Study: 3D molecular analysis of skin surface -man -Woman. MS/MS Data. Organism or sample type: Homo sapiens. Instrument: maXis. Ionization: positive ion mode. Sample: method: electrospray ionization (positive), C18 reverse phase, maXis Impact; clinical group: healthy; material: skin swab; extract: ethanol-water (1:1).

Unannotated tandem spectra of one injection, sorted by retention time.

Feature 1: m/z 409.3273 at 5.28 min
198.048|681
217.085|636
221.120|999
223.146|696
306.228|696
352.176|651
361.245|681
362.184|681
368.261|651
377.711|666
391.295|742
392.207|757
393.296|681
407.189|757

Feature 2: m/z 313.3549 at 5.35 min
113.851|129
155.104|108
181.087|86
203.174|104
221.076|119
231.983|110
239.949|110
240.131|131
244.132|96
253.127|88
256.157|92
268.262|999
269.267|211
311.157|104

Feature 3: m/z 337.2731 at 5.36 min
75.082|201
107.024|173
125.166|178
131.045|164
133.103|214
165.906|246
184.093|192
239.040|214
241.159|260
268.135|287
277.171|164
299.729|201
317.167|196
335.219|999

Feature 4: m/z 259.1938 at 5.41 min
93.077|571
129.052|585
131.001|628
146.097|713
161.062|642
173.161|899
175.080|585
194.108|656
209.872|785
223.044|571
225.184|542
257.097|557
257.142|914
257.246|999

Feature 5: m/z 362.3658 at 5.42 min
153.091|392
206.887|344
213.128|338
222.154|317
252.087|351
267.982|304
271.151|351
277.947|351
279.156|392
315.151|311
326.300|493
344.315|999
345.319|378
360.168|338

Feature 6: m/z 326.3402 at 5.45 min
105.073|452
115.022|415
167.103|452
239.108|537
247.107|424
285.282|999
286.289|471
290.191|462
291.114|537
303.292|500
305.142|424
307.109|509
308.291|519
309.300|434

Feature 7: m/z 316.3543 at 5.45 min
123.094|675
143.101|701
163.043|610
163.063|662
168.107|714
193.994|597
216.116|597
233.860|571
239.059|558
240.103|662
245.234|623
255.848|727
277.141|649
314.317|999

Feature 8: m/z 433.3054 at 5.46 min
108.051|243
123.945|248
135.084|340
149.095|197
193.058|201
204.083|193
227.132|193
237.147|999
239.145|239
308.303|264
387.681|206
418.210|227
431.251|302
431.265|315

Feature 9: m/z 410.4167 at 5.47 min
192.117|723
195.065|689
306.283|689
338.356|861
348.961|706
352.173|896
361.094|827
363.188|999
365.178|792
366.148|689
371.154|844
372.213|775
408.311|740
408.818|689

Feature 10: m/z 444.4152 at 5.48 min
95.084|745
99.044|983
107.083|714
144.076|793
151.096|856
175.043|714
247.069|888
298.938|714
316.229|714
325.324|856
326.270|999
342.158|729
357.800|714
377.982|840

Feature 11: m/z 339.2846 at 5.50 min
91.055|44
99.114|45
112.997|48
127.976|46
157.106|49
160.993|57
203.180|50
221.097|45
256.278|45
277.857|46
279.199|46
337.104|999
337.237|68
339.288|54

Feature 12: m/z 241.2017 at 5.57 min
87.087|844
109.126|999
112.121|465
125.093|999
133.832|689
153.905|189
156.132|500
163.071|637
167.110|706
200.768|344
221.112|671
239.084|482

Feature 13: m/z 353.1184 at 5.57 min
106.976|270
142.122|241
153.018|224
160.144|230
181.092|218
206.118|258
245.234|230
277.214|218
296.147|218
311.077|224
311.125|999
312.123|482
351.214|413
351.292|344

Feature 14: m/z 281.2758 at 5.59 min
118.064|999
131.080|852
137.056|740
151.072|944
163.144|759
165.036|759
177.124|648
179.185|888
209.109|648
215.175|759
235.168|685
245.235|777
256.052|685
263.231|759

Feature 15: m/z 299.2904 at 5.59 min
115.851|161
121.110|201
211.194|201
212.121|190
235.238|157
240.242|157
246.179|187
257.247|373
257.279|146
258.251|150
281.235|300
282.049|154
282.281|999
283.277|267

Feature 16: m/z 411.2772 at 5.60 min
107.051|296
115.037|224
119.087|229
135.076|224
137.060|234
145.050|224
181.146|240
311.132|285
338.187|245
343.135|245
351.098|234
361.212|255
366.191|240
409.201|999

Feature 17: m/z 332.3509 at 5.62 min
105.040|354
161.977|346
190.996|314
237.220|330
250.932|411
256.230|338
275.312|371
280.128|379
286.148|435
293.182|338
296.300|403
314.309|999
321.139|314
330.302|362

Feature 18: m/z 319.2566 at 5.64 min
113.058|345
151.001|389
223.045|309
236.855|353
238.156|375
255.215|323
258.278|323
277.934|294
299.158|279
301.206|323
303.206|426
317.169|691
317.281|389
317.323|999

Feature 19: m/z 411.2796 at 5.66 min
121.106|711
127.113|666
153.841|954
183.141|666
191.035|681
206.001|833
207.039|863
317.175|772
333.168|666
337.106|711
351.211|742
360.139|757
386.726|711
409.203|999

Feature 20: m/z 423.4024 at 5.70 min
109.099|57
126.092|57
149.966|52
308.688|56
320.294|999
321.299|122
322.310|52
333.254|55
353.255|80
369.213|57
375.734|52
384.198|61
421.253|85
421.345|62

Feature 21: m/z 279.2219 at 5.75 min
107.044|874
123.994|853
133.066|936
136.114|957
149.022|790
179.103|999
187.108|811
203.070|895
221.156|874
240.107|811
250.116|853
251.083|832
270.071|999
277.175|895

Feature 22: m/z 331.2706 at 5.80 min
115.037|113
120.092|110
214.102|177
218.121|107
228.093|159
253.083|119
253.939|125
267.149|189
269.212|140
271.202|999
272.204|128
296.116|153
329.075|113
329.169|183

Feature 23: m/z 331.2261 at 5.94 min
120.963|523
127.149|627
154.001|453
220.062|500
243.187|581
253.095|488
253.217|836
288.093|488
289.146|662
293.164|592
313.178|999
314.179|581
314.225|500
329.280|476

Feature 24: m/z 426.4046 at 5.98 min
98.931|331
115.035|999
156.115|309
209.163|296
275.058|323
291.086|443
303.167|316
307.264|865
308.299|309
311.216|345
325.719|296
330.209|345
420.287|331
424.338|338

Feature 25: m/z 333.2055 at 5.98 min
119.086|291
209.172|402
219.882|298
253.213|999
266.742|430
267.057|319
291.253|291
292.204|257
308.170|250
313.181|381
313.249|305
314.186|298
330.328|270
331.186|250

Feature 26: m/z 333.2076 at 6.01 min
94.053|350
113.132|414
231.144|378
239.228|335
253.211|999
254.216|635
269.107|328
292.712|385
293.202|250
313.178|328
314.178|264
331.198|250
331.251|271
333.208|335

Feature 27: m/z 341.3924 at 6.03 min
106.069|415
123.118|404
138.082|449
172.112|595
184.109|550
207.085|483
231.986|415
240.230|426
262.228|505
275.117|449
295.165|483
296.291|999
327.193|393
339.252|920

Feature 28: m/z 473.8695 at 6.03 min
146.090|781
199.126|704
243.128|807
254.141|692
324.227|999
336.688|961
357.153|692
363.279|704
369.141|718
370.146|704
395.223|743
406.258|718
414.263|846
472.328|692

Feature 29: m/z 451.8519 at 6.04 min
139.078|546
254.138|536
284.685|731
323.872|608
351.140|608
358.212|546
373.216|999
418.230|536
427.297|587
431.358|515
443.272|505
449.243|566
449.278|598
450.348|752

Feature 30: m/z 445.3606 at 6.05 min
142.939|575
195.992|474
209.255|636
224.152|585
348.099|474
353.133|474
355.158|454
357.146|636
384.192|999
388.119|535
388.151|515
396.689|484
409.252|474
443.330|484
